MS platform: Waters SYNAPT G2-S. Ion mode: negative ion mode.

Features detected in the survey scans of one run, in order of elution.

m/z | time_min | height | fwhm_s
221.084 | 14.23 | 2.1e4 | 21
407.233 | 14.27 | 4.3e5 | 6
180.973 | 14.27 | 2.9e5 | 23
451.197 | 14.27 | 1.7e5 | 17
431.043 | 14.27 | 1.5e5 | 38
555.110 | 14.27 | 1.4e5 | 15
413.074 | 14.27 | 1.3e5 | 10
437.221 | 14.27 | 1.0e5 | 15
397.224 | 14.27 | 7.7e4 | 19
423.061 | 14.27 | 6.4e4 | 23
136.982 | 14.27 | 4.8e4 | 19
217.089 | 14.27 | 4.5e4 | 40
459.994 | 14.27 | 4.0e4 | 9
307.084 | 14.27 | 3.3e4 | 11
380.058 | 14.27 | 2.9e4 | 8
261.042 | 14.27 | 2.7e4 | 19
285.941 | 14.27 | 2.5e4 | 17
176.960 | 14.27 | 2.1e4 | 15
172.863 | 14.27 | 2.0e4 | 13
363.088 | 14.30 | 3.6e5 | 17
430.048 | 14.30 | 3.3e5 | 36
283.131 | 14.30 | 1.2e5 | 19
351.185 | 14.30 | 8.1e4 | 13
235.099 | 14.30 | 3.6e4 | 19
379.071 | 14.30 | 2.9e4 | 35
285.051 | 14.30 | 2.0e4 | 9
571.108 | 14.33 | 4.8e5 | 17
553.098 | 14.33 | 4.1e5 | 19
561.101 | 14.33 | 3.3e5 | 30
361.058 | 14.33 | 1.9e5 | 15
453.051 | 14.33 | 1.9e5 | 32
263.058 | 14.33 | 1.5e5 | 17
293.047 | 14.33 | 1.3e5 | 17
121.029 | 14.33 | 9.4e4 | 23
507.058 | 14.33 | 9.2e4 | 19
269.057 | 14.33 | 7.4e4 | 36
527.082 | 14.33 | 6.2e4 | 21
487.057 | 14.33 | 6.1e4 | 13
325.035 | 14.33 | 5.9e4 | 19
393.049 | 14.33 | 5.0e4 | 33
